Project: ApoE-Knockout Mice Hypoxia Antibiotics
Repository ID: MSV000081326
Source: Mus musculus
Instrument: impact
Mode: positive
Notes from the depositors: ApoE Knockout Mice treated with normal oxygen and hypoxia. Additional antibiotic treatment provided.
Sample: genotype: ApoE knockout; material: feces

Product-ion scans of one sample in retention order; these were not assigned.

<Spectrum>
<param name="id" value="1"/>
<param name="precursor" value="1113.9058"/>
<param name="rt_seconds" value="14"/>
<mzs>126.0563 138.0550 139.0602 168.0656 186.0754 204.0871 205.0921 336.1401 366.1381 367.1440 407.1619 528.1901 529.1890 690.2426</mzs>
<intensities>0.07 0.36 0.06 0.40 0.22 1.00 0.10 0.09 0.37 0.08 0.08 0.34 0.11 0.06</intensities>
</Spectrum>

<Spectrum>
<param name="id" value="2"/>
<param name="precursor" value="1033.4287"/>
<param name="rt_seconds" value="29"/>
<mzs>126.0544 168.0621 186.0759 189.1230 204.0871 205.0879 274.0924 288.1559 292.1023 366.1396 377.2030 495.1809 657.2350 871.3631</mzs>
<intensities>0.18 0.14 0.35 0.20 1.00 0.10 0.67 0.17 0.44 0.48 0.47 0.37 0.32 0.11</intensities>
</Spectrum>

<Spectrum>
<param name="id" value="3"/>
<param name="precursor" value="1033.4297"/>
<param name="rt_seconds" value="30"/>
<mzs>126.0545 186.0766 189.1233 204.0869 270.1453 274.0927 288.1554 292.1036 366.1384 377.2024 495.1818 496.1871 657.2325 658.2387</mzs>
<intensities>0.35 0.41 0.35 0.90 0.25 1.00 0.21 0.64 0.86 0.74 0.45 0.20 0.62 0.23</intensities>
</Spectrum>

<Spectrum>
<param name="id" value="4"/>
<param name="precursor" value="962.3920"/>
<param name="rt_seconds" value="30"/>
<mzs>126.0561 138.0550 167.0346 186.0758 189.0879 204.0870 256.0822 274.0942 292.1024 306.1658 366.1375 495.1814 657.2377 800.3343</mzs>
<intensities>0.23 0.12 0.12 0.58 0.16 1.00 0.13 0.53 0.33 0.45 0.44 0.33 0.24 0.14</intensities>
</Spectrum>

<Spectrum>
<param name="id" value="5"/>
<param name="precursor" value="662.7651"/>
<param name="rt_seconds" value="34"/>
<mzs>121.0281 126.0549 138.0545 167.0344 179.0336 186.0768 189.1228 197.0444 204.0862 215.0514 270.1451 274.0923 292.1017 495.1790</mzs>
<intensities>0.29 0.26 0.26 0.29 0.29 0.25 0.23 0.54 0.56 0.19 0.23 1.00 0.23 0.18</intensities>
</Spectrum>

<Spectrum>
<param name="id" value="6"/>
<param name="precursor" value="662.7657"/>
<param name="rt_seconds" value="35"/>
<mzs>126.0537 138.0543 144.0647 167.0348 179.0338 186.0757 189.1229 196.0608 197.0440 204.0864 214.0709 270.1435 274.0917 292.1043</mzs>
<intensities>0.15 0.28 0.17 0.22 0.18 0.14 0.25 0.20 0.44 0.44 0.17 0.19 1.00 0.29</intensities>
</Spectrum>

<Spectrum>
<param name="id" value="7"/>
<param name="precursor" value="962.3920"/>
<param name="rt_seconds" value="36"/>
<mzs>126.0549 138.0548 168.0653 186.0765 189.0862 204.0865 205.0888 274.0917 292.1024 306.1649 366.1392 495.1800 509.2435 657.2324</mzs>
<intensities>0.28 0.12 0.14 0.41 0.21 1.00 0.14 0.75 0.36 0.32 0.51 0.28 0.12 0.30</intensities>
</Spectrum>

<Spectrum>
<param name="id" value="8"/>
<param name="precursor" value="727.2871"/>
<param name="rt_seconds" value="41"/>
<mzs>166.0483 167.0341 179.0338 186.0774 197.0435 201.1239 204.0869 215.0561 274.0920 292.1024 300.1164 399.1875 417.1955 506.2437</mzs>
<intensities>0.12 0.32 0.16 0.12 0.33 0.14 0.37 0.16 1.00 0.22 0.22 0.20 0.19 0.21</intensities>
</Spectrum>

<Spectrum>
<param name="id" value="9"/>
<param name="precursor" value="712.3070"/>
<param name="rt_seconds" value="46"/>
<mzs>138.0544 167.0346 179.0326 186.0741 196.0585 197.0446 215.0525 274.0930 275.0942 292.1022 476.2804 477.2834 679.3599 680.3636</mzs>
<intensities>0.22 0.22 0.20 0.18 0.23 0.44 0.17 0.90 0.16 0.29 0.54 0.16 1.00 0.29</intensities>
</Spectrum>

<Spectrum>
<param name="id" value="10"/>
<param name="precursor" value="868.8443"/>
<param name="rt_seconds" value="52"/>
<mzs>121.0274 167.0331 179.0367 197.0454 204.0860 217.1172 256.0821 274.0914 275.0942 292.1023 555.2422 573.2496 603.2966 789.3594</mzs>
<intensities>0.14 0.19 0.12 0.14 0.16 0.21 0.19 1.00 0.16 0.27 0.22 0.26 0.19 0.22</intensities>
</Spectrum>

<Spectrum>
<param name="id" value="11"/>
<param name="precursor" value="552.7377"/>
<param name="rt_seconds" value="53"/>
<mzs>121.0263 126.0549 144.0647 168.0647 186.0770 187.1451 197.0447 204.0877 215.1380 216.0989 217.0820 234.1061 274.0919 292.1037</mzs>
<intensities>0.51 0.40 0.38 0.33 0.40 0.61 0.61 0.37 0.94 0.51 0.45 0.78 1.00 0.49</intensities>
</Spectrum>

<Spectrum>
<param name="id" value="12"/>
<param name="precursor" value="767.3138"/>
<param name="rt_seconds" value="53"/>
<mzs>121.0315 138.0572 144.0636 167.0323 168.0634 186.0746 197.0443 204.0864 214.0714 217.1190 274.0917 292.1012 603.2950 660.2812</mzs>
<intensities>0.20 0.24 0.42 0.27 0.24 0.36 0.28 0.48 0.22 0.32 1.00 0.26 0.24 0.37</intensities>
</Spectrum>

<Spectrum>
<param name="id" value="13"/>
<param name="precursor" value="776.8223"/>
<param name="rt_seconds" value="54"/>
<mzs>126.0565 167.0333 179.0326 186.0757 196.0592 197.0425 204.0870 274.0918 275.0980 292.1041 399.1868 516.2617 605.3109 606.3163</mzs>
<intensities>0.16 0.19 0.17 0.13 0.13 0.16 0.22 1.00 0.18 0.23 0.24 0.19 0.27 0.18</intensities>
</Spectrum>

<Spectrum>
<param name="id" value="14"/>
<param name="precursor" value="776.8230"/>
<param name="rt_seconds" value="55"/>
<mzs>126.0543 167.0323 186.0759 197.0450 204.0889 256.0788 274.0912 275.0949 292.0998 366.1380 399.1857 417.1980 498.2525 605.3119</mzs>
<intensities>0.17 0.30 0.17 0.42 0.27 0.21 1.00 0.23 0.31 0.18 0.26 0.19 0.18 0.47</intensities>
</Spectrum>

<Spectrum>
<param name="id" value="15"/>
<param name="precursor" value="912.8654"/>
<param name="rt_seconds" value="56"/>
<mzs>126.0552 167.0334 168.0661 179.0336 197.0437 204.0880 217.1137 256.0793 274.0921 292.0984 642.2769 660.2808 876.3958 877.3906</mzs>
<intensities>0.19 0.14 0.14 0.16 0.23 0.31 0.14 0.20 1.00 0.30 0.15 0.27 0.22 0.18</intensities>
</Spectrum>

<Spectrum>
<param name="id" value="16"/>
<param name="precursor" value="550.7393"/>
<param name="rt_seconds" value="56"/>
<mzs>121.0262 138.0582 150.0562 167.0351 186.0765 187.1449 197.0442 204.0879 212.1008 215.1391 217.1163 234.1105 274.0913 426.2376</mzs>
<intensities>0.29 0.20 0.18 0.23 0.30 0.25 0.39 0.30 0.19 1.00 0.22 0.18 0.47 0.19</intensities>
</Spectrum>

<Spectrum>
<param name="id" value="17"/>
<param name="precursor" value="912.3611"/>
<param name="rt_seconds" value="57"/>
<mzs>126.0539 167.0344 186.0769 197.0462 204.0884 256.0836 274.0922 275.0968 292.1028 624.2670 642.2787 660.2820 876.3949 877.3949</mzs>
<intensities>0.09 0.16 0.09 0.19 0.16 0.19 1.00 0.09 0.22 0.09 0.10 0.19 0.23 0.13</intensities>
</Spectrum>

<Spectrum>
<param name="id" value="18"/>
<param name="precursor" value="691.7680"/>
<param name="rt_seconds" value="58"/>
<mzs>126.0547 167.0347 179.0351 186.0753 197.0449 204.0872 219.1329 254.1115 274.0919 275.0918 417.1975 435.2082 495.1862 622.0327</mzs>
<intensities>0.19 0.56 0.19 0.40 0.27 0.44 0.21 0.19 1.00 0.17 0.22 0.33 0.21 0.18</intensities>
</Spectrum>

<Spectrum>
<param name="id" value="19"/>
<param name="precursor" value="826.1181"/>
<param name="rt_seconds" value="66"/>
<mzs>159.0905 178.9086 188.0717 189.0735 197.0378 204.0904 205.0939 335.1147 531.8029 540.0074 621.9292 622.0285 623.0314 624.0188</mzs>
<intensities>0.05 0.03 0.36 0.12 0.04 0.03 0.11 0.03 0.03 0.04 0.05 1.00 0.12 0.05</intensities>
</Spectrum>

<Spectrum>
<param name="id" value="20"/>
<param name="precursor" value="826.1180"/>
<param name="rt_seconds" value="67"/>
<mzs>126.0522 138.0578 146.0589 170.0734 188.0709 189.0744 205.0945 219.1347 240.0612 477.9893 491.1252 622.0267 623.0321 624.0372</mzs>
<intensities>0.07 0.05 0.07 0.06 0.49 0.06 0.16 0.04 0.05 0.06 0.04 1.00 0.18 0.09</intensities>
</Spectrum>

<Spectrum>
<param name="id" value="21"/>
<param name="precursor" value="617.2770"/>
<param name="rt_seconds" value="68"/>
<mzs>138.0540 189.0837 242.1516 311.9484 329.9509 373.9520 393.9733 411.9771 413.9814 455.9911 475.9940 477.9841 540.0067 558.0194</mzs>
<intensities>0.17 0.28 0.19 0.20 0.21 0.24 0.23 0.32 0.44 0.30 0.20 0.42 1.00 0.58</intensities>
</Spectrum>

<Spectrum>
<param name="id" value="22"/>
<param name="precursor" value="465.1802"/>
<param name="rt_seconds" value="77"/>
<mzs>83.0645 118.0529 118.0684 126.0488 144.0775 146.0595 159.0946 188.0703 189.0758 201.1315 205.0983 206.1140 213.0837 317.0465</mzs>
<intensities>0.11 0.07 0.08 0.08 0.11 0.34 0.08 1.00 0.21 0.08 0.15 0.08 0.14 0.10</intensities>
</Spectrum>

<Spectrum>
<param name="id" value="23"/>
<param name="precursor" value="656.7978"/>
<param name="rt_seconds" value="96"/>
<mzs>121.0291 144.0672 167.0343 186.0755 196.0608 197.0457 204.0886 215.0537 215.1396 256.0826 274.0911 292.0980 426.2299 444.2445</mzs>
<intensities>0.26 0.26 0.29 0.21 0.24 0.37 0.40 0.19 0.41 0.21 1.00 0.19 0.20 0.31</intensities>
</Spectrum>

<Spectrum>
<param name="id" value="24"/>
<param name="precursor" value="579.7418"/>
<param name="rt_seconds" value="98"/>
<mzs>121.0274 126.0542 144.0659 167.0337 186.0770 196.0614 197.0445 199.1073 204.0876 227.1016 229.1189 274.0912 344.1801 345.1831</mzs>
<intensities>0.19 0.20 0.25 0.22 0.15 0.17 0.27 0.19 0.27 0.40 0.16 0.35 1.00 0.27</intensities>
</Spectrum>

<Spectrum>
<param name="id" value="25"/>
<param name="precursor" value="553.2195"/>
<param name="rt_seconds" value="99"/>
<mzs>116.0709 121.0274 126.0549 138.0551 167.0343 179.0357 185.0928 186.0768 196.0602 197.0439 204.0867 247.1109 274.0919 316.1335</mzs>
<intensities>0.35 0.40 0.63 0.64 0.60 0.34 0.52 0.47 0.35 0.55 0.59 0.43 1.00 0.38</intensities>
</Spectrum>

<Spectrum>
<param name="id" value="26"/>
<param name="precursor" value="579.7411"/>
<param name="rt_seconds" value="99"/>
<mzs>121.0278 126.0543 138.0532 144.0671 167.0356 178.0486 186.0769 197.0449 199.1088 227.1026 274.0908 292.1025 344.1809 345.1789</mzs>
<intensities>0.37 0.29 0.34 0.28 0.31 0.27 0.30 0.25 0.27 0.62 0.53 0.25 1.00 0.26</intensities>
</Spectrum>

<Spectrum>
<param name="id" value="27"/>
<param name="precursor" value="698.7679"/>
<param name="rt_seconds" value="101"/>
<mzs>121.0282 126.0552 167.0337 179.0331 186.0766 197.0450 204.0869 247.1117 256.0810 274.0917 292.1020 334.1414 446.2582 449.2060</mzs>
<intensities>0.15 0.17 0.24 0.16 0.15 0.36 0.31 0.23 0.15 1.00 0.27 0.16 0.15 0.20</intensities>
</Spectrum>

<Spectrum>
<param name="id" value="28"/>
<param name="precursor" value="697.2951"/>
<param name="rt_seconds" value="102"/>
<mzs>126.0544 167.0343 186.0766 197.0451 204.0860 214.0704 228.1333 247.1101 256.0820 274.0923 292.1029 316.1328 446.2604 449.2040</mzs>
<intensities>0.14 0.30 0.16 0.25 0.19 0.10 0.14 0.11 0.13 1.00 0.28 0.16 0.11 0.12</intensities>
</Spectrum>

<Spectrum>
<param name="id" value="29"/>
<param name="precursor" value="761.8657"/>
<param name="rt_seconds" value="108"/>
<mzs>126.0549 138.0546 144.0670 167.0334 186.0761 197.0442 204.0865 211.1449 256.0821 274.0918 275.0947 292.1026 751.4306 753.4127</mzs>
<intensities>0.45 0.25 0.19 0.32 0.40 0.28 0.59 0.22 0.17 1.00 0.18 0.26 0.27 0.25</intensities>
</Spectrum>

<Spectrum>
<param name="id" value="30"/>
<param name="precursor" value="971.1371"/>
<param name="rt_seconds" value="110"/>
<mzs>106.0646 160.0428 174.0557 192.0476 193.0527 204.0867 211.0730 274.0916 305.0950 350.1161 351.1211 366.1386 622.0286 623.0302</mzs>
<intensities>0.26 0.14 0.20 0.23 0.04 0.06 0.05 0.05 0.03 0.34 0.06 0.05 1.00 0.15</intensities>
</Spectrum>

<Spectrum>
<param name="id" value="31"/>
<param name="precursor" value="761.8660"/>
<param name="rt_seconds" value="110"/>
<mzs>121.0279 126.0546 138.0553 167.0343 179.0359 186.0764 197.0444 204.0856 211.1436 215.0568 274.0923 292.1026 751.4324 753.4120</mzs>
<intensities>0.14 0.36 0.22 0.31 0.22 0.44 0.31 0.53 0.24 0.16 1.00 0.28 0.18 0.24</intensities>
</Spectrum>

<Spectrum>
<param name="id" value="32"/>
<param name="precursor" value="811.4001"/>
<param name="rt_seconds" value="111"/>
<mzs>126.0549 138.0552 144.0656 167.0339 179.0339 186.0763 197.0450 204.0865 211.1458 215.1389 274.0919 275.0954 292.1025 751.4324</mzs>
<intensities>0.32 0.14 0.16 0.25 0.12 0.43 0.29 0.66 0.13 0.32 1.00 0.17 0.25 0.27</intensities>
</Spectrum>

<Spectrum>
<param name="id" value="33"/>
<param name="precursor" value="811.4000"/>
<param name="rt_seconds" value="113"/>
<mzs>126.0547 138.0552 144.0653 167.0341 186.0760 197.0449 204.0868 215.1390 256.0808 274.0924 275.0950 292.1018 308.1970 751.4308</mzs>
<intensities>0.26 0.14 0.15 0.29 0.40 0.22 0.59 0.26 0.16 1.00 0.16 0.38 0.13 0.21</intensities>
</Spectrum>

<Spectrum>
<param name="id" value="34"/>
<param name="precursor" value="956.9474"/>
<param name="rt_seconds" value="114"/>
<mzs>167.0351 168.0652 179.0359 186.0763 197.0447 204.0872 215.0563 215.1405 256.0803 274.0917 275.0945 292.1005 366.1341 751.4372</mzs>
<intensities>0.10 0.09 0.08 0.10 0.17 0.26 0.09 0.13 0.10 1.00 0.12 0.35 0.10 0.10</intensities>
</Spectrum>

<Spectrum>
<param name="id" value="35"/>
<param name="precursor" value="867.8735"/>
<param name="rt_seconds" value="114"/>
<mzs>167.0359 168.0664 172.0622 186.0790 197.0432 204.0892 229.1519 256.0853 274.0922 292.1010 294.1826 545.2927 654.2938 788.4129</mzs>
<intensities>0.38 0.19 0.17 0.14 0.21 0.44 0.17 0.22 1.00 0.33 0.16 0.39 0.16 0.15</intensities>
</Spectrum>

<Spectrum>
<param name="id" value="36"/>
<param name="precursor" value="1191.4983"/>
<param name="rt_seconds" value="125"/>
<mzs>337.2513 462.2667 463.2696 464.2670 480.2769 481.2792 498.2870 499.2908 516.2971 1013.5762 1014.5804 1031.5854 1032.5907 1111.5430</mzs>
<intensities>0.10 1.00 0.29 0.08 0.64 0.20 0.57 0.14 0.14 0.13 0.07 0.15 0.08 0.08</intensities>
</Spectrum>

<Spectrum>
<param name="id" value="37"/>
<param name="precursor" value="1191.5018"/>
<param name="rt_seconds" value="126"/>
<mzs>337.2512 462.2669 463.2701 480.2769 481.2789 498.2869 499.2890 500.2903 516.2989 1013.5767 1014.5833 1031.5909 1032.5878 1111.5419</mzs>
<intensities>0.11 1.00 0.26 0.83 0.22 0.55 0.16 0.07 0.16 0.11 0.08 0.13 0.09 0.08</intensities>
</Spectrum>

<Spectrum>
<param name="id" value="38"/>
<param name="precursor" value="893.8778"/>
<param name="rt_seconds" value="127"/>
<mzs>208.0654 319.2428 337.2510 338.2553 462.2653 463.2690 464.2683 480.2764 481.2794 482.2799 498.2853 499.2906 516.2957 599.8525</mzs>
<intensities>0.07 0.05 0.27 0.10 1.00 0.33 0.13 0.67 0.18 0.05 0.26 0.08 0.06 0.05</intensities>
</Spectrum>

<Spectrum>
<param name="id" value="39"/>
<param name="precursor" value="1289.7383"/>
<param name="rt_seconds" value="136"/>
<mzs>337.2527 462.2660 463.2687 464.2682 480.2774 481.2803 498.2857 499.2892 500.2902 516.2966 517.3016 1031.5852 1032.5938 1033.5886</mzs>
<intensities>0.11 1.00 0.27 0.08 0.70 0.24 0.68 0.22 0.07 0.33 0.12 0.42 0.25 0.10</intensities>
</Spectrum>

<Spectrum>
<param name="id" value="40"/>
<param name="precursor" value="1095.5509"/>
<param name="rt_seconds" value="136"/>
<mzs>337.2500 338.2567 462.2665 463.2693 464.2750 480.2769 481.2794 498.2866 499.2875 500.2907 516.2954 517.2990 997.5803 1015.5864</mzs>
<intensities>0.14 0.06 1.00 0.28 0.15 0.53 0.17 0.39 0.16 0.05 0.21 0.10 0.05 0.07</intensities>
</Spectrum>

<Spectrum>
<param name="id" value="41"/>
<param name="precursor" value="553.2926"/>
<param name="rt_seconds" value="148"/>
<mzs>119.0835 130.0497 144.1000 145.1006 147.1168 177.0920 187.1486 201.1646 331.1895 377.2812 392.2734 475.3381 502.2943 553.2928</mzs>
<intensities>0.13 0.18 0.18 0.13 0.09 0.09 0.10 0.12 0.14 0.18 0.11 0.09 0.15 1.00</intensities>
</Spectrum>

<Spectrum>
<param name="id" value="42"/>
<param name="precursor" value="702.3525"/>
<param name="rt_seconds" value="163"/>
<mzs>126.0224 165.0910 166.0932 167.1412 187.1487 201.1203 249.2202 292.1552 304.1529 339.2892 341.1215 374.2342 375.2364 401.3040</mzs>
<intensities>0.16 1.00 0.21 0.09 0.05 0.05 0.09 0.08 0.07 0.07 0.05 0.26 0.06 0.08</intensities>
</Spectrum>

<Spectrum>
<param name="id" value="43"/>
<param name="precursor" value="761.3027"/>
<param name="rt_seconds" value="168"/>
<mzs>125.0006 184.0741 185.0762 241.1322 293.2179 299.1394 300.1398 301.1500 457.1617 458.1648 461.1681 475.1687 476.1754 477.1723</mzs>
<intensities>0.03 1.00 0.05 0.06 0.02 0.49 0.09 0.02 0.05 0.05 0.02 0.56 0.16 0.04</intensities>
</Spectrum>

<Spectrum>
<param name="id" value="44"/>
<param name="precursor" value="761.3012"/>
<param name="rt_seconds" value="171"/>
<mzs>184.0735 185.0754 224.1047 227.1153 241.1338 242.1387 299.1392 300.1414 301.1470 457.1580 458.1636 475.1706 476.1750 477.1720</mzs>
<intensities>0.46 0.05 0.02 0.02 0.08 0.03 1.00 0.12 0.03 0.10 0.03 0.90 0.29 0.03</intensities>
</Spectrum>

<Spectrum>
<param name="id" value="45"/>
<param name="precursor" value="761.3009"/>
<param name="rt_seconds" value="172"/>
<mzs>125.0000 184.0737 185.0762 185.1687 241.1318 293.2220 299.1384 300.1405 301.1525 307.1857 457.1577 475.1707 476.1739 477.1891</mzs>
<intensities>0.03 1.00 0.10 0.03 0.10 0.03 0.58 0.13 0.04 0.04 0.09 0.67 0.21 0.04</intensities>
</Spectrum>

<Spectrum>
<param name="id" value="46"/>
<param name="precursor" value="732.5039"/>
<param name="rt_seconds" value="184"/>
<mzs>184.0735 264.2687 282.2791 283.2821 300.2892 301.2926 318.3004 319.3036 320.3071</mzs>
<intensities>0.05 0.02 0.15 0.04 0.23 0.04 1.00 0.22 0.03</intensities>
</Spectrum>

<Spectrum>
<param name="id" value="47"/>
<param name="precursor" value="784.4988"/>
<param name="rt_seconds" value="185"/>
<mzs>85.0281 184.0740 191.1786 209.1917 311.2216 370.2949 371.2989 437.1928</mzs>
<intensities>0.07 0.14 0.03 0.02 0.07 1.00 0.26 0.02</intensities>
</Spectrum>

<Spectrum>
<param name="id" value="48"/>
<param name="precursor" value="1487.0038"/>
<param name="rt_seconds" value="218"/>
<mzs>104.1072 184.0740 478.3282 496.3399 497.3435 498.3445 599.4385 991.6711 992.6745 993.6782 994.6806</mzs>
<intensities>0.08 0.10 0.03 1.00 0.25 0.05 0.03 0.44 0.24 0.07 0.02</intensities>
</Spectrum>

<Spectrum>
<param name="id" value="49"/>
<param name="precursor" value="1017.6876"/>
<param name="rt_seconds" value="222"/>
<mzs>104.1076 184.0737 185.0777 459.2464 460.2522 496.3376 497.3421 498.3447 518.3196 519.3242 522.3549 523.3566 544.3370 1017.6873</mzs>
<intensities>0.10 1.00 0.05 0.03 0.03 0.47 0.12 0.05 0.07 0.04 0.33 0.09 0.03 0.11</intensities>
</Spectrum>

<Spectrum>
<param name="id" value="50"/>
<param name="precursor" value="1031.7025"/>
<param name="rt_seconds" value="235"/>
<mzs>104.1074 184.0737 185.0748 186.0751 445.2291 486.2932 504.3200 510.3549 511.3568 522.3552 523.3539 544.3378 545.3406 1031.6981</mzs>
<intensities>0.49 0.66 0.15 0.11 0.10 0.12 0.11 1.00 0.24 1.00 0.19 0.45 0.18 0.27</intensities>
</Spectrum>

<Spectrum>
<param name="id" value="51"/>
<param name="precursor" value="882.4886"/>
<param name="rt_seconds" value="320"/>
<mzs>79.0506 104.1061 146.9815 191.1179 303.9889 305.9209 305.9786 306.9848 322.0163 340.0031 366.1391 577.5130 605.5601 882.4786</mzs>
<intensities>0.09 0.15 0.09 0.08 0.13 0.12 1.00 0.28 0.08 0.08 0.08 0.10 0.18 0.18</intensities>
</Spectrum>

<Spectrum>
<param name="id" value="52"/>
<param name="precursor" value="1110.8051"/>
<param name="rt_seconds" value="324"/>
<mzs>86.0988 146.9821 164.9920 577.5160 599.4985 600.5067 723.4949 724.4977 725.4980 780.5507 781.5578 782.5676 783.5698 784.5732</mzs>
<intensities>0.05 0.60 0.08 0.05 0.23 0.15 0.34 0.20 0.06 0.06 0.08 1.00 0.47 0.12</intensities>
</Spectrum>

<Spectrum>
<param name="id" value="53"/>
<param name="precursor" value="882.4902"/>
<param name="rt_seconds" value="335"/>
<mzs>104.1093 265.9897 283.0185 283.9968 303.9830 305.9811 306.9817 313.2702 314.2837 355.2359 575.4312 756.5426 880.4783 882.4937</mzs>
<intensities>0.07 0.05 0.05 0.06 0.05 1.00 0.16 0.05 0.05 0.05 0.05 0.06 0.05 0.25</intensities>
</Spectrum>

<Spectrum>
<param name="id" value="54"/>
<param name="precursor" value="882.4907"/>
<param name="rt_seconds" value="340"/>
<mzs>86.0937 95.0884 146.9831 266.2592 283.9999 303.9866 305.9792 306.9812 325.9626 341.3060 577.5238 782.5611 880.4918 882.4932</mzs>
<intensities>0.12 0.06 0.07 0.06 0.09 0.08 1.00 0.10 0.06 0.07 0.06 0.13 0.11 0.41</intensities>
</Spectrum>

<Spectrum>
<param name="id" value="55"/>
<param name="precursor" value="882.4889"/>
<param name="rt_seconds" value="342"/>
<mzs>104.1085 146.9791 184.0753 185.0768 280.1185 286.0118 303.9891 305.9806 306.9803 307.9844 563.5037 577.5218 855.3978 882.4872</mzs>
<intensities>0.14 0.07 0.18 0.06 0.07 0.07 0.06 1.00 0.26 0.17 0.08 0.12 0.07 0.39</intensities>
</Spectrum>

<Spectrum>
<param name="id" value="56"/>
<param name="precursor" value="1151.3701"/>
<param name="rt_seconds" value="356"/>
<mzs>146.9838 184.0729 184.1054 185.0727 186.0787 198.0923 599.5010 697.4864 723.4813 756.5449 760.5856 761.5898 782.5643 783.5625</mzs>
<intensities>0.20 1.00 0.09 0.09 0.10 0.10 0.08 0.08 0.08 0.10 0.30 0.10 0.46 0.29</intensities>
</Spectrum>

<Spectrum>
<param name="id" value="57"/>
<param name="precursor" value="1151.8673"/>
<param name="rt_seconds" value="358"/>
<mzs>144.0412 146.9807 184.0732 185.0762 577.5236 599.5069 723.4889 757.5600 758.5670 760.5814 761.5787 782.5640 783.5673 784.5608</mzs>
<intensities>0.07 0.12 1.00 0.07 0.08 0.11 0.11 0.07 0.09 0.21 0.09 0.42 0.13 0.07</intensities>
</Spectrum>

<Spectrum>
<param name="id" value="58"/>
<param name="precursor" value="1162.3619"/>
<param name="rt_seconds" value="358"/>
<mzs>146.9814 184.0732 198.0899 577.5165 578.5162 597.4806 599.4951 723.4890 724.4931 780.5551 781.5545 782.5654 783.5704 784.5714</mzs>
<intensities>0.33 1.00 0.16 0.15 0.15 0.16 0.19 0.33 0.18 0.28 0.16 0.86 0.34 0.21</intensities>
</Spectrum>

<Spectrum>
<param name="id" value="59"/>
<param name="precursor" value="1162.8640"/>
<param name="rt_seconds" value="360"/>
<mzs>146.9823 184.0742 577.5269 599.5031 600.5198 721.4766 723.4888 749.5127 760.5774 782.4566 782.5690 783.5693 784.5767 808.5792</mzs>
<intensities>0.17 1.00 0.31 0.27 0.14 0.15 0.30 0.13 0.14 0.16 0.86 0.49 0.24 0.21</intensities>
</Spectrum>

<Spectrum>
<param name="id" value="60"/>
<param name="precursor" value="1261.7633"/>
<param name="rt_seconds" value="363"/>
<mzs>126.0504 138.0546 144.0607 184.0695 186.0770 187.0800 204.0861 205.0900 366.1383 367.1413 554.5128 572.5205 780.5517 782.5657</mzs>
<intensities>0.07 0.07 0.07 0.09 0.38 0.05 0.55 0.06 1.00 0.17 0.08 0.06 0.06 0.10</intensities>
</Spectrum>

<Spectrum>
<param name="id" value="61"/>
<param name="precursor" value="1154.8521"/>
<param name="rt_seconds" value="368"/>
<mzs>86.0991 146.9824 164.9888 184.0738 478.3302 578.5244 599.5015 600.5034 723.4935 724.5014 760.5878 782.5643 783.5746 784.5610</mzs>
<intensities>0.09 0.18 0.09 1.00 0.09 0.09 0.32 0.12 0.23 0.16 0.15 0.61 0.49 0.13</intensities>
</Spectrum>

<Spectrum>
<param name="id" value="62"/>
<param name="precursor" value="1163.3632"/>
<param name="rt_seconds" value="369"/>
<mzs>86.0973 146.9800 184.0740 577.5167 599.4998 723.4898 724.4839 760.5754 780.5492 781.5583 782.5637 783.5691 784.5712 808.5778</mzs>
<intensities>0.18 0.41 0.72 0.23 0.30 0.33 0.17 0.14 0.16 0.13 1.00 0.32 0.26 0.12</intensities>
</Spectrum>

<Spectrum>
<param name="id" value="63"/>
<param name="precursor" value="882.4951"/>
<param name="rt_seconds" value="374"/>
<mzs>102.0895 104.1077 146.9821 184.0730 303.9622 303.9899 305.9807 306.9791 307.9446 307.9857 577.5371 602.2581 880.4957 882.4905</mzs>
<intensities>0.09 0.11 0.06 0.08 0.05 0.08 1.00 0.15 0.04 0.09 0.05 0.06 0.09 0.20</intensities>
</Spectrum>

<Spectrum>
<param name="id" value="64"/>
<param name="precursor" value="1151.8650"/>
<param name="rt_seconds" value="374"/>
<mzs>86.0955 146.9798 184.0739 599.4968 600.4983 721.4843 723.4914 724.4979 756.5531 758.5592 760.5832 761.5901 782.5643 783.5677</mzs>
<intensities>0.10 0.17 1.00 0.11 0.06 0.05 0.18 0.10 0.08 0.08 0.17 0.12 0.30 0.19</intensities>
</Spectrum>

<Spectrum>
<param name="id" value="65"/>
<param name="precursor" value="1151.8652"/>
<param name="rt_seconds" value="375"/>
<mzs>86.0973 146.9828 184.0740 185.0771 599.4993 723.4968 724.4824 760.5889 761.5988 762.5900 781.5568 782.5682 783.5697 784.5694</mzs>
<intensities>0.07 0.23 1.00 0.12 0.06 0.15 0.07 0.11 0.11 0.05 0.06 0.29 0.31 0.08</intensities>
</Spectrum>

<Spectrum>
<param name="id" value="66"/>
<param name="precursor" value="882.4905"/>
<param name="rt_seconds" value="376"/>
<mzs>86.0974 95.0838 102.0931 146.9839 184.0733 246.9075 268.0028 268.8032 283.9855 303.9839 305.9805 306.9828 307.9962 882.4915</mzs>
<intensities>0.04 0.05 0.04 0.05 0.05 0.10 0.05 0.04 0.11 0.05 1.00 0.19 0.05 0.19</intensities>
</Spectrum>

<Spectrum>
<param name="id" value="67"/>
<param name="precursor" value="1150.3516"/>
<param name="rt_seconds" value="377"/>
<mzs>146.9825 184.0743 185.0793 198.0809 577.5194 599.5002 600.5129 723.4854 760.5841 761.5933 780.5549 782.5601 783.5697 784.5812</mzs>
<intensities>0.21 1.00 0.06 0.05 0.08 0.09 0.05 0.21 0.26 0.18 0.07 0.30 0.21 0.07</intensities>
</Spectrum>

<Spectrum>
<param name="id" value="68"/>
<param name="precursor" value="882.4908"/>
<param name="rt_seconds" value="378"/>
<mzs>82.0748 104.1043 284.0012 284.9986 303.9811 305.9810 306.9807 307.9834 314.1713 465.2787 577.5227 811.6411 880.4966 882.4922</mzs>
<intensities>0.07 0.09 0.06 0.06 0.07 1.00 0.18 0.13 0.06 0.06 0.07 0.06 0.06 0.33</intensities>
</Spectrum>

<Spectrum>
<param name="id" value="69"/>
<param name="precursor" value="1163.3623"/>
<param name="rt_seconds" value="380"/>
<mzs>146.9824 184.0726 599.4955 600.5052 723.4966 724.4965 760.5884 761.5871 780.5502 781.5532 782.5619 783.5649 784.5745 808.5794</mzs>
<intensities>0.28 1.00 0.22 0.14 0.35 0.11 0.12 0.15 0.18 0.18 0.83 0.48 0.15 0.13</intensities>
</Spectrum>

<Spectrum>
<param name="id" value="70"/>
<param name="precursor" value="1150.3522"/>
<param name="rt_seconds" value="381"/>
<mzs>146.9829 184.0735 185.0763 577.5176 599.5057 723.4874 756.5529 760.5863 761.5872 780.5488 781.5621 782.5672 783.5670 784.5673</mzs>
<intensities>0.14 1.00 0.14 0.07 0.07 0.15 0.06 0.23 0.13 0.07 0.07 0.43 0.20 0.06</intensities>
</Spectrum>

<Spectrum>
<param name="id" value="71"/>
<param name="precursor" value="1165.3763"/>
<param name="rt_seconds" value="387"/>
<mzs>146.9823 184.0736 599.4993 600.5092 723.4916 724.4930 760.5856 780.5430 782.5668 783.5728 784.5726 788.6125 789.6111 808.5815</mzs>
<intensities>0.23 1.00 0.17 0.09 0.28 0.20 0.15 0.08 0.53 0.26 0.07 0.06 0.06 0.12</intensities>
</Spectrum>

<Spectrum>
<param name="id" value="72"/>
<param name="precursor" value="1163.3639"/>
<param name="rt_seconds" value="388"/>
<mzs>146.9825 184.0739 599.5045 600.4991 723.4929 724.4996 760.5828 780.5646 781.5407 782.5670 783.5703 784.5736 808.5866 810.5931</mzs>
<intensities>0.63 1.00 0.26 0.15 0.40 0.10 0.18 0.09 0.10 0.94 0.53 0.18 0.08 0.10</intensities>
</Spectrum>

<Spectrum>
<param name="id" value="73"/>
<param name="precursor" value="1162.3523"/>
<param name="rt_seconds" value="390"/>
<mzs>146.9830 184.0736 198.0860 526.3168 577.5159 599.5016 625.5159 723.4901 724.4996 760.5796 780.5476 782.5637 783.5677 787.6223</mzs>
<intensities>0.34 1.00 0.10 0.12 0.11 0.10 0.10 0.44 0.20 0.09 0.09 0.99 0.56 0.10</intensities>
</Spectrum>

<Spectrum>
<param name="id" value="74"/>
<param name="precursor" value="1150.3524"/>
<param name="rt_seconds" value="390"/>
<mzs>86.0947 146.9820 184.0746 185.0770 577.5324 599.5023 600.5109 723.4886 756.5548 760.5893 761.5897 782.5605 783.5753 784.5658</mzs>
<intensities>0.11 0.16 1.00 0.11 0.05 0.14 0.07 0.12 0.07 0.13 0.09 0.52 0.16 0.05</intensities>
</Spectrum>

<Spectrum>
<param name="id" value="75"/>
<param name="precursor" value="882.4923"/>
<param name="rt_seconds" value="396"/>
<mzs>104.0887 104.1071 146.9824 148.9630 222.1253 246.9148 283.9958 303.9895 305.9802 306.9832 307.9799 578.5328 782.5857 882.4839</mzs>
<intensities>0.06 0.10 0.07 0.05 0.05 0.05 0.06 0.15 1.00 0.13 0.06 0.07 0.06 0.18</intensities>
</Spectrum>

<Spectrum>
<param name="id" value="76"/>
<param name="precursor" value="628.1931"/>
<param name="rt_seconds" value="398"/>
<mzs>167.0550 223.0630 225.0441 285.0086 299.0620 300.0635 301.0598 303.0204 355.0688 356.0692 357.0679 359.0286 371.1010 373.0833</mzs>
<intensities>0.23 0.70 0.34 0.44 0.64 0.20 0.20 0.26 1.00 0.45 0.24 0.36 0.21 0.27</intensities>
</Spectrum>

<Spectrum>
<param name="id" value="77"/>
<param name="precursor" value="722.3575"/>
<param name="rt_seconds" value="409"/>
<mzs>96.0871 117.0934 119.0817 139.0751 161.1178 184.0742 346.6811 447.2663 579.5410 649.9037 663.4759 685.4395 720.3375 722.3587</mzs>
<intensities>0.06 0.10 0.11 0.07 0.06 0.23 0.07 0.07 0.06 0.06 0.08 0.23 0.07 1.00</intensities>
</Spectrum>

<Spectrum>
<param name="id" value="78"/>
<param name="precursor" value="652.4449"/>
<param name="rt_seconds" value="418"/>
<mzs>176.1018 177.1127 218.1550 219.1576 220.1578 254.2769 264.2641 265.2671 300.2873 418.0423 435.3013 436.3040 437.3020 608.4280</mzs>
<intensities>0.08 0.09 0.98 0.16 0.09 0.08 0.29 0.11 0.14 0.09 1.00 0.24 0.11 0.11</intensities>
</Spectrum>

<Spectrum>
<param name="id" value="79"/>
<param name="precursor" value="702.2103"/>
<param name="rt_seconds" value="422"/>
<mzs>223.0632 224.0638 225.0437 285.0093 299.0622 341.0195 355.0711 356.0695 357.0679 359.0289 360.0267 371.1005 373.0850 429.0872</mzs>
<intensities>0.37 0.16 0.18 0.32 0.47 0.14 1.00 0.21 0.21 0.45 0.16 0.21 0.21 0.16</intensities>
</Spectrum>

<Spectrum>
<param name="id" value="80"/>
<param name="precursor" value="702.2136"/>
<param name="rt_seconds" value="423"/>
<mzs>223.0639 225.0432 281.0504 285.0082 299.0627 300.0629 341.0184 355.0698 356.0709 357.0678 359.0284 360.0294 371.1011 429.0891</mzs>
<intensities>0.70 0.35 0.20 0.33 0.61 0.17 0.19 1.00 0.30 0.30 0.55 0.31 0.26 0.23</intensities>
</Spectrum>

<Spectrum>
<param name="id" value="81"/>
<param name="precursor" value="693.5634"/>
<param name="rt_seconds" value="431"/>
<mzs>101.0573 115.0646 184.8927 233.1798 252.2685 264.2661 389.2758 455.1989 554.3650 568.3286 690.4766 691.4664 691.9638 693.5601</mzs>
<intensities>0.09 0.09 0.10 0.16 0.09 0.10 0.10 0.13 0.09 0.17 0.09 0.09 0.10 1.00</intensities>
</Spectrum>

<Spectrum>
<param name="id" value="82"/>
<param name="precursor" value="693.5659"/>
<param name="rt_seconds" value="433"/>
<mzs>115.0327 117.0599 175.0779 175.1265 233.1764 250.2694 325.1685 353.2687 381.2827 455.2009 507.2805 511.2627 567.3268 693.5621</mzs>
<intensities>0.09 0.09 0.10 0.10 0.12 0.10 0.09 0.19 0.09 0.11 0.09 0.09 0.17 1.00</intensities>
</Spectrum>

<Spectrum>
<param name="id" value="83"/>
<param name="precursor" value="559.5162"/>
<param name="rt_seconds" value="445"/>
<mzs>559.0170 559.3806 559.4189 559.4508 559.5161</mzs>
<intensities>0.05 0.05 0.04 0.17 1.00</intensities>
</Spectrum>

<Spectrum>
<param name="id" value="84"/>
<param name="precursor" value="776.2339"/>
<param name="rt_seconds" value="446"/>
<mzs>167.0543 184.0747 223.0636 281.0512 285.0113 299.0641 355.0701 356.0676 357.0665 359.0261 360.0318 361.0269 371.1019 429.0902</mzs>
<intensities>0.24 0.20 0.49 0.18 0.28 0.53 1.00 0.24 0.36 0.39 0.24 0.18 0.22 0.23</intensities>
</Spectrum>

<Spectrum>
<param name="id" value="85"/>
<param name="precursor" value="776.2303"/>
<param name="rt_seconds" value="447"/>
<mzs>167.0574 223.0639 225.0436 281.0503 285.0116 299.0619 301.0580 341.0175 355.0700 356.0713 359.0289 360.0297 371.1005 373.0793</mzs>
<intensities>0.32 0.47 0.23 0.20 0.32 0.70 0.20 0.27 1.00 0.32 0.57 0.23 0.57 0.23</intensities>
</Spectrum>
